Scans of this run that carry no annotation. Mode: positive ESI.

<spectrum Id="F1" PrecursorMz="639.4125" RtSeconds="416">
<mass>87.0478 89.0631 102.0710 121.0687 133.0905 144.0817 147.0859 165.0970 166.0955 177.1178 247.2140 248.2179 291.2420 363.1931 365.1478 407.2186 451.2448 495.2754 636.3963 636.8975 637.3979 639.4052</mass>
<abundance>11 44 10 36 70 24 18 15 18 46 50 11 29 12 24 22 25 17 94 69 34 1000</abundance>
</spectrum>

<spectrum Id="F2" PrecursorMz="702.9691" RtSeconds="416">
<mass>89.0630 102.0706 121.0692 124.0854 133.0903 144.0811 147.0849 165.0967 166.0955 177.1183 184.0792 188.1093 221.1451 247.2142 248.2174 291.2411 292.2477 365.1494 366.1536 407.2189 451.2462 495.2735</mass>
<abundance>355 94 103 90 570 124 145 119 131 300 98 68 76 368 79 249 72 1000 104 194 171 103</abundance>
</spectrum>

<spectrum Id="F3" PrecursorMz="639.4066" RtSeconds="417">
<mass>87.0465 89.0630 102.0708 121.0680 133.0901 144.0807 147.0851 165.0960 166.0963 177.1179 247.2136 248.2171 291.2423 363.1907 365.1496 407.2180 451.2456 495.2763 636.3937 636.8959 637.3989 639.4031</mass>
<abundance>11 48 12 39 74 24 21 17 18 39 54 13 26 11 15 28 32 21 94 65 29 1000</abundance>
</spectrum>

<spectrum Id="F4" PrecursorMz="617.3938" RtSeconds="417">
<mass>89.0635 121.0690 133.0903 144.0816 147.0852 165.0955 177.1175 247.2138 291.2413 393.9836 407.2180 451.2444 456.0039 476.0084 478.0067 495.2718 540.0246 558.0344 614.3803 614.8826 615.3818 617.3899</mass>
<abundance>47 37 65 22 19 22 42 57 26 31 27 30 21 23 47 23 103 38 106 78 34 1000</abundance>
</spectrum>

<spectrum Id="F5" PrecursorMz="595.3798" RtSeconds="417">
<mass>89.0632 102.0705 121.0689 124.0848 133.0901 144.0813 147.0856 149.1004 165.0957 166.0953 177.1181 247.2134 291.2408 363.1912 407.2173 451.2470 495.2737 592.3661 592.8684 593.3693 593.8768 595.3758</mass>
<abundance>55 20 44 14 85 18 23 12 20 12 39 45 30 13 26 28 26 149 76 36 12 1000</abundance>
</spectrum>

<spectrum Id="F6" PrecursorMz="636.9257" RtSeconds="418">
<mass>87.0466 89.0628 102.0706 121.0685 133.0898 144.0812 147.0847 149.1005 165.0956 166.0949 177.1182 188.1095 221.1453 247.2128 248.2188 291.2425 337.1162 363.1904 365.1467 407.2175 451.2453 495.2704</mass>
<abundance>144 721 143 558 1000 268 211 153 263 174 447 124 171 581 128 495 165 148 171 301 349 257</abundance>
</spectrum>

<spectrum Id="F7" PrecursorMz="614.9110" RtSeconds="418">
<mass>85.1040 89.0628 121.0684 124.0857 133.0900 144.0817 147.0845 149.0994 165.0961 166.0946 177.1189 247.2131 248.2151 291.2407 292.2464 337.1131 363.1914 407.2173 451.2457 495.2709 539.3010 613.3628</mass>
<abundance>115 528 514 144 1000 262 195 174 197 170 411 563 152 381 116 140 110 241 233 171 126 127</abundance>
</spectrum>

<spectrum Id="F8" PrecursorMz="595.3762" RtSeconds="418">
<mass>85.1038 87.0477 89.0627 102.0698 121.0682 133.0897 147.0842 149.1005 165.0945 166.0946 177.1177 247.2119 291.2403 337.1149 363.1876 407.2174 451.2455 495.2710 592.3649 592.8653 593.3665 595.3729</mass>
<abundance>14 15 70 17 50 70 22 14 29 22 41 54 27 13 14 27 33 25 117 94 50 1000</abundance>
</spectrum>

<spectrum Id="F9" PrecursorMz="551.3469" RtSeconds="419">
<mass>85.1042 89.0627 102.0700 121.0685 133.0896 165.0959 166.0938 177.1177 247.2126 271.1571 291.2409 363.1857 407.2177 451.2428 495.2738 496.2723 548.3363 548.3981 548.8386 549.3366 549.6683 551.3452</mass>
<abundance>16 63 25 51 77 12 14 32 53 13 21 19 33 43 22 13 166 16 113 65 32 1000</abundance>
</spectrum>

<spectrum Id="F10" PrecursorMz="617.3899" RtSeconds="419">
<mass>89.0621 121.0674 133.0889 177.1174 247.2123 291.2396 331.9657 351.9691 393.9831 407.2144 413.9877 415.9860 451.2427 456.0023 476.0089 478.0027 540.0213 558.0325 614.3775 614.8798 615.3829 617.3880</mass>
<abundance>51 46 91 55 41 30 36 25 65 30 39 47 26 61 75 102 310 125 98 87 42 1000</abundance>
</spectrum>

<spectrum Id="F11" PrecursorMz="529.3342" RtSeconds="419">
<mass>89.0627 91.0555 102.0705 121.0675 133.0892 135.0848 147.0853 165.0941 177.1172 233.0779 247.2130 248.2157 251.0899 407.2165 415.2925 451.2443 495.2728 526.3245 526.8261 527.3286 527.8255 529.3318</mass>
<abundance>68 23 22 105 112 18 30 42 44 18 62 21 19 38 25 41 43 137 156 67 20 1000</abundance>
</spectrum>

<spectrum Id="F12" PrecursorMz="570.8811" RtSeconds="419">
<mass>89.0630 102.0699 121.0685 133.0901 135.0844 144.0811 165.0929 177.1177 233.0827 247.2124 291.2412 347.1189 348.1237 363.1874 407.2152 445.1988 446.2000 451.2410 495.2730 567.2372 568.2395 569.2441</mass>
<abundance>165 62 117 263 54 56 72 162 78 216 74 152 119 56 73 108 129 96 52 216 1000 257</abundance>
</spectrum>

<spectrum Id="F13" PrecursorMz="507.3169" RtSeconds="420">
<mass>73.0313 89.0618 93.0718 109.1064 121.0674 133.0892 147.0838 163.1150 177.1148 189.0490 240.1168 247.2138 319.2289 339.3005 407.2133 451.2424 504.3078 504.3739 504.8073 505.3076 505.3650 507.3169</mass>
<abundance>28 69 41 33 137 118 29 28 33 34 27 61 30 36 44 66 194 52 148 106 41 1000</abundance>
</spectrum>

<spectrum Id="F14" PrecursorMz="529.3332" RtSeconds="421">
<mass>73.0308 80.0568 89.0622 102.0715 121.0679 123.0438 133.0890 147.0820 177.1151 197.0841 209.0823 233.0814 247.2115 251.0900 277.1022 291.2379 407.2146 451.2415 526.3230 526.8246 527.3234 529.3317</mass>
<abundance>28 29 111 28 139 34 131 31 32 30 29 30 37 37 37 32 55 57 182 122 86 1000</abundance>
</spectrum>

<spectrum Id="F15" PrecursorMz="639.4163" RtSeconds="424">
<mass>89.0615 121.0679 123.0463 133.0891 135.0835 144.0805 165.0941 177.1162 184.0770 237.1158 247.2126 291.2376 323.1532 337.1103 365.1452 407.2175 451.2409 636.3879 636.4471 636.8942 637.3917 639.4216</mass>
<abundance>29 17 8 40 9 8 8 9 17 8 14 10 17 11 20 8 10 25 11 11 16 1000</abundance>
</spectrum>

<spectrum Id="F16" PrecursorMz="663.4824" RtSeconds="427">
<mass>123.0440 133.0878 184.0782 261.2274 337.1146 365.1460 366.1488 661.4189 661.4670 661.9157 663.4829</mass>
<abundance>7 17 46 12 10 60 10 50 169 28 1000</abundance>
</spectrum>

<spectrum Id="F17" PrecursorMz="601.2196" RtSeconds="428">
<mass>105.0348 123.0437 133.0889 163.0791 177.1156 233.0839 234.0875 261.1134 341.3132 381.1049 382.1059 421.1380 479.1787 480.1854 599.3733 601.2193</mass>
<abundance>14 18 13 23 13 305 44 15 36 306 77 13 77 26 17 1000</abundance>
</spectrum>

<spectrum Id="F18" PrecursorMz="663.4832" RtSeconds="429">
<mass>89.0610 121.0676 123.0829 133.0903 177.1185 184.0802 237.1165 337.1117 365.1442 661.4180 661.4672 661.9150 663.4817</mass>
<abundance>7 8 6 15 6 7 6 6 28 25 131 21 1000</abundance>
</spectrum>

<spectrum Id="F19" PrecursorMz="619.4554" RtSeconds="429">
<mass>133.0899 287.9542 289.9503 329.9666 331.9613 351.9702 393.9786 413.9865 415.9820 455.9986 476.0069 478.0005 540.0187 541.0236 558.0309 617.3923 617.4389 619.4553</mass>
<abundance>18 17 20 19 50 29 82 52 53 74 85 133 404 24 93 30 152 1000</abundance>
</spectrum>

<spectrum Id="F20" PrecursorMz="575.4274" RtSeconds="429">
<mass>105.0361 133.0905 149.0634 163.0787 197.0824 337.1149 365.1476 573.3580 573.4109 573.8608 575.4271</mass>
<abundance>22 11 52 48 7 13 9 26 171 18 1000</abundance>
</spectrum>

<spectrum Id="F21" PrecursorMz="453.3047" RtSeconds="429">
<mass>89.0617 107.0855 109.1043 113.0622 121.1085 123.0414 123.0831 139.0108 157.0234 163.0798 177.1175 181.0864 209.0806 218.1036 233.0765 251.0859 321.1300 428.2798 450.2971 450.7981 451.2838 453.3049</mass>
<abundance>199 62 82 64 52 50 56 63 70 68 105 64 78 77 89 126 80 110 543 417 61 1000</abundance>
</spectrum>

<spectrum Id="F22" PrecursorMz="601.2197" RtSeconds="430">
<mass>89.0613 105.0373 123.0434 133.0878 149.0634 163.0792 209.0820 233.0838 234.0869 261.1196 381.1027 382.1060 421.1358 479.1789 480.1813 481.1875 599.3676 601.2180</mass>
<abundance>17 18 15 35 23 13 12 257 36 15 222 56 24 177 60 14 23 1000</abundance>
</spectrum>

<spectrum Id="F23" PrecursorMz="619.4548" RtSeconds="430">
<mass>269.9431 287.9550 289.9506 290.9330 291.9464 331.9607 333.9600 351.9681 353.9620 393.9801 413.9867 415.9826 455.9981 457.9950 476.0066 478.0018 540.0192 541.0206 558.0312 617.4395 617.8848 619.4551</mass>
<abundance>13 11 15 12 11 32 12 19 10 53 35 31 54 14 41 102 242 22 84 91 12 1000</abundance>
</spectrum>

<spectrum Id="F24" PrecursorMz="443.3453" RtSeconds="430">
<mass>81.0715 89.0616 123.0443 441.3309 443.3451</mass>
<abundance>9 8 11 170 1000</abundance>
</spectrum>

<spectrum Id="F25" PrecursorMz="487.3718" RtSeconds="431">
<mass>89.0634 133.0892 485.3578 487.3727</mass>
<abundance>9 8 174 1000</abundance>
</spectrum>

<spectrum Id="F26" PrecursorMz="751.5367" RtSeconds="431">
<mass>89.0614 133.0882 749.5201 751.5374</mass>
<abundance>5 6 23 1000</abundance>
</spectrum>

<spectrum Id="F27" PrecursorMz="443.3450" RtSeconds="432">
<mass>123.0849 441.3302 443.3453</mass>
<abundance>8 155 1000</abundance>
</spectrum>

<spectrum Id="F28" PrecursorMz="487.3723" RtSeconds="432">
<mass>485.3578 487.3721</mass>
<abundance>108 1000</abundance>
</spectrum>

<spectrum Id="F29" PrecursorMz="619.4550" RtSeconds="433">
<mass>125.9941 287.9547 289.9494 290.9345 329.9641 331.9629 351.9680 353.9627 373.9741 393.9803 413.9872 415.9806 455.9993 457.9937 476.0056 478.0005 479.0025 540.0190 541.0216 558.0314 617.4373 619.4550</mass>
<abundance>9 9 11 9 7 18 11 9 7 39 22 20 34 12 33 67 7 162 14 49 23 1000</abundance>
</spectrum>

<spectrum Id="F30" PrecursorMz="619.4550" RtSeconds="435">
<mass>289.9512 331.9613 351.9696 393.9817 413.9871 415.9832 455.9999 476.0046 478.0011 540.0190 541.0214 558.0311 617.4386 619.4546</mass>
<abundance>6 12 5 19 13 9 15 16 30 85 6 32 9 1000</abundance>
</spectrum>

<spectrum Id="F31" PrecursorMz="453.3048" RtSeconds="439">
<mass>71.0883 85.1036 89.0616 102.0694 123.0819 133.0876 163.0325 177.1162 179.0777 207.0573 233.0757 251.0862 277.1031 289.1693 340.2239 399.3199 428.2832 428.7819 450.2950 450.7969 451.3022 453.3040</mass>
<abundance>32 32 122 45 37 158 32 65 30 59 78 81 81 38 28 26 77 35 524 364 113 1000</abundance>
</spectrum>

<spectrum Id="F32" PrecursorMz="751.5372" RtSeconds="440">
<mass>751.5368</mass>
<abundance>1000</abundance>
</spectrum>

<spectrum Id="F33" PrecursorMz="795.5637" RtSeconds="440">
<mass>133.0889 795.5638</mass>
<abundance>5 1000</abundance>
</spectrum>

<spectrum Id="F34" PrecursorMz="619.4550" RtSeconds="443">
<mass>393.9801 415.9832 455.9983 476.0066 478.0004 540.0190 558.0290 619.4547</mass>
<abundance>7 6 6 6 11 34 11 1000</abundance>
</spectrum>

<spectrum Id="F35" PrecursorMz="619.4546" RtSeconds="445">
<mass>393.9801 413.9853 455.9986 476.0055 478.0004 540.0193 558.0325 619.4545</mass>
<abundance>7 5 7 8 14 39 13 1000</abundance>
</spectrum>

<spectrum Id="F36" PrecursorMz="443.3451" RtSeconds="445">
<mass>159.0216 177.0330 179.0717 180.9940 231.0445 259.0398 277.0507 287.1079 315.1045 316.1069 333.1153 343.1729 345.1884 371.1686 389.1787 390.1827 443.3449</mass>
<abundance>8 12 61 12 8 59 9 15 65 9 35 21 8 15 88 13 1000</abundance>
</spectrum>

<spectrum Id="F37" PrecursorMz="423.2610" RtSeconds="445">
<mass>134.9871 152.9980 162.9826 180.9936 181.9971 199.0046 237.0571</mass>
<abundance>175 381 383 1000 44 103 42</abundance>
</spectrum>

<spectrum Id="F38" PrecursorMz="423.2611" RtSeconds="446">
<mass>134.9870 152.9979 162.9825 180.9935 181.9969 199.0047</mass>
<abundance>184 394 361 1000 44 108</abundance>
</spectrum>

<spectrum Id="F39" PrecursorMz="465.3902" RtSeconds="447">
<mass>71.0877 85.1025 87.0465 89.0619 90.0666 123.0449 133.0889 134.0923 135.1189 137.0968 161.0667 161.1006 177.1165 189.0447 195.1291 252.1708 274.1848 283.1812 296.1942 415.1961 437.2086</mass>
<abundance>135 277 45 898 57 44 1000 60 55 59 90 52 153 52 71 180 74 71 58 64 47</abundance>
</spectrum>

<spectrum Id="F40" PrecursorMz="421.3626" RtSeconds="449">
<mass>89.0618 134.9873 152.9987 162.9825 180.9935 199.0045 237.0570</mass>
<abundance>79 154 365 414 1000 98 49</abundance>
</spectrum>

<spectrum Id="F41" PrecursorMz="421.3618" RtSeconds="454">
<mass>71.0873 85.1032 89.0617 123.0825 133.0887 134.9875 152.9980 162.9825 177.1157 180.9935 199.0034 237.0562 239.1518</mass>
<abundance>46 71 249 45 225 200 472 474 60 1000 166 60 41</abundance>
</spectrum>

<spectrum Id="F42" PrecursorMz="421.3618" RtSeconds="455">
<mass>89.0626 97.0656 106.9917 123.0445 133.0897 134.9862 151.1007 152.9984 162.9820 177.1172 180.9933 199.0043 237.0564 239.1536</mass>
<abundance>291 43 47 43 183 174 45 384 284 47 1000 126 62 59</abundance>
</spectrum>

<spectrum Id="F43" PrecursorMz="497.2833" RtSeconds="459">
<mass>113.0639 123.0427 123.0830 135.1188 137.0626 179.1101 181.0870 193.0860 195.0999 197.0803 237.1162 239.0916 251.1284 253.1103 267.1721 285.1808 295.1539 303.1919 441.2178 441.3291 442.2245 497.2839</mass>
<abundance>45 127 47 40 80 42 43 52 73 47 52 42 57 52 40 97 50 129 186 43 60 1000</abundance>
</spectrum>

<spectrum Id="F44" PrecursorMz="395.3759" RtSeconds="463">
<mass>81.0722 91.0566 93.0717 95.0878 105.0720 107.0877 109.1032 117.0723 121.1042 123.1181 131.0887 133.1028 145.1045 146.1080 147.1202 157.1040 159.1190 173.1366 187.1509 199.1525 213.1672 395.3746</mass>
<abundance>256 193 247 405 256 235 382 300 192 219 252 649 1000 198 470 200 823 261 152 200 224 741</abundance>
</spectrum>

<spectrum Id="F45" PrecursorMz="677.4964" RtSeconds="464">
<mass>123.0437 123.1226 137.0591 163.0757 181.0863 195.1028 197.0813 255.1220 271.1183 329.1683 337.1117 338.1172 341.1671 355.2879 357.1608 359.1720 361.2856 365.1436 366.1490 367.1758 675.4725 677.4959</mass>
<abundance>13 9 11 11 17 11 17 11 11 12 87 25 10 11 9 9 11 165 45 9 9 1000</abundance>
</spectrum>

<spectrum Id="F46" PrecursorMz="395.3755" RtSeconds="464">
<mass>85.1033 93.0726 95.0873 107.0882 117.0738 123.1175 131.0877 133.1028 137.0990 145.1032 146.1055 147.1178 149.0619 157.1015 159.1212 207.1062 213.1670 395.3783</mass>
<abundance>285 278 448 363 346 576 498 444 325 1000 332 342 309 336 986 288 458 586</abundance>
</spectrum>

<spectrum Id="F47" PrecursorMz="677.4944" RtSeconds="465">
<mass>121.1028 123.0438 183.0690 191.0676 193.0838 195.1010 197.0800 207.1057 209.0813 223.0959 251.1290 255.1268 321.2137 333.2504 337.1130 338.1115 363.2529 365.1426 366.1470 535.4929 675.4736 677.4973</mass>
<abundance>18 19 13 19 14 30 15 14 13 21 17 29 13 16 118 22 14 250 67 13 15 1000</abundance>
</spectrum>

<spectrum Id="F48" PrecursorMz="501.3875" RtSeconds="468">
<mass>111.0831 121.0651 123.0434 123.0810 139.0761 160.0957 179.1082 181.0878 195.1016 197.0787 209.0830 213.1142 255.1275 367.1783 499.3864 501.3865</mass>
<abundance>8 16 25 9 9 8 11 14 16 11 24 8 8 7 168 1000</abundance>
</spectrum>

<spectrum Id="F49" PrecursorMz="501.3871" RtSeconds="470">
<mass>123.0401 139.0776 181.0856 197.0796 223.0987 237.1125 255.1229 263.1413 293.1509 295.1585 313.1680 369.1913 498.3799 499.2838 499.3854 501.3872</mass>
<abundance>20 23 22 24 18 23 25 13 15 20 17 17 20 14 205 1000</abundance>
</spectrum>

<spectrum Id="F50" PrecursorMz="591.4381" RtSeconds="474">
<mass>411.3708 412.3746 413.3774 589.4401</mass>
<abundance>1000 325 43 257</abundance>
</spectrum>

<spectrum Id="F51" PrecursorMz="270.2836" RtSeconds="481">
<mass>71.0871 85.1039 102.0922 116.1070 123.0819 163.1122 270.2841</mass>
<abundance>40 42 134 55 67 37 1000</abundance>
</spectrum>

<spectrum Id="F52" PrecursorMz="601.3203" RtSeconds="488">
<mass>123.0433 137.0595 177.0302 179.0701 180.0743 197.0790 209.0819 259.0380 260.0448 315.1026 316.1069 443.1882 471.1816 472.1898 499.2515 500.2576 501.2663 527.2478 528.2518 545.2595 546.2594 601.3218</mass>
<abundance>41 23 24 145 23 34 21 172 25 460 68 44 90 22 138 34 57 190 54 180 28 1000</abundance>
</spectrum>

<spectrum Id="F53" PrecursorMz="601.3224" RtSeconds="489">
<mass>123.0441 159.0206 179.0709 197.0822 213.0322 259.0381 287.1076 315.1028 316.1055 427.1960 443.1891 445.2073 471.1846 472.1894 499.2523 500.2580 501.2673 527.2474 528.2537 545.2578 546.2627 601.3222</mass>
<abundance>25 26 166 26 32 222 26 507 77 25 55 29 141 26 171 76 44 185 50 163 54 1000</abundance>
</spectrum>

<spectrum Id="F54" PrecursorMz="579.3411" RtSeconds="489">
<mass>152.9975 162.9817 180.9923 188.9982 191.0148 199.0023 216.9936 219.0087 235.0043 237.0556 244.9890 262.9995 264.0023 319.0627 375.1245 393.1374 449.2005</mass>
<abundance>54 83 516 50 45 81 124 87 408 83 214 1000 95 110 41 48 47</abundance>
</spectrum>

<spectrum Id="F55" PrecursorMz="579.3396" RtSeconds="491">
<mass>145.0081 152.9968 162.9825 180.9927 199.0037 216.9927 219.0096 235.0042 237.0552 244.9889 262.9993 264.0028 319.0627 393.1350 449.2016</mass>
<abundance>51 70 103 514 73 165 110 371 71 246 1000 97 122 47 58</abundance>
</spectrum>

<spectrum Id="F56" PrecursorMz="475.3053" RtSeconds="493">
<mass>123.0441 123.0809 157.0195 169.0176 174.9910 181.0896 193.0850 197.0843 209.0818 223.0969 251.0513 252.0522 253.1108 255.1234 307.1157 308.1149 363.1777 364.1840 419.2428 473.3341</mass>
<abundance>102 101 51 45 52 45 53 66 81 45 1000 96 43 57 671 133 567 197 54 52</abundance>
</spectrum>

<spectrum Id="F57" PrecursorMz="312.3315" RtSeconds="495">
<mass>60.0465 79.0563 105.0363 106.0379 107.0890 109.0686 109.1045 111.0816 137.0973 149.0606 150.0650 181.0876</mass>
<abundance>62 55 634 66 115 69 130 55 55 1000 63 87</abundance>
</spectrum>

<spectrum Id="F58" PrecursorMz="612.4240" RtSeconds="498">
<mass>121.0632 123.0433 123.0801 137.0607 179.1083 181.0865 195.1027 197.0825 209.0786 221.0891 221.1204 223.0966 253.1095 255.1263 269.1381 311.1490 337.1122 341.1620 353.1675 609.3267 609.4113 612.4268</mass>
<abundance>65 161 53 69 63 85 68 73 75 54 53 66 65 57 86 88 157 54 67 63 68 1000</abundance>
</spectrum>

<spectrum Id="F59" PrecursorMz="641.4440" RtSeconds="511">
<mass>97.0686 121.0643 123.0435 137.0602 139.0742 181.0894 191.0696 193.0847 197.0803 207.1033 209.0786 211.0973 223.0977 237.1134 255.1253 265.1085 323.1514 329.1598 337.1089 341.1642 367.1774 641.4427</mass>
<abundance>36 48 114 46 43 71 32 41 61 32 111 48 56 38 56 31 40 32 74 37 32 1000</abundance>
</spectrum>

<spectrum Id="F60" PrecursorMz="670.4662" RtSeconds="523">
<mass>117.0927 123.0436 123.0831 137.0580 181.0873 195.1011 197.0804 209.0828 223.0936 237.1152 253.1068 255.1225 293.1377 313.1664 325.1623 329.1622 331.2157 337.1094 353.1633 365.1469 369.1946 670.4648</mass>
<abundance>39 68 35 46 49 30 25 42 25 39 34 24 23 25 31 23 25 31 23 30 24 1000</abundance>
</spectrum>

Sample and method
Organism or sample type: Homo sapiens
MS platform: maXis
Sample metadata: material: infant stool; clinical group: preterm infant; method: C18 RP-UHPLC, positive mode, Bruker maXis
Study: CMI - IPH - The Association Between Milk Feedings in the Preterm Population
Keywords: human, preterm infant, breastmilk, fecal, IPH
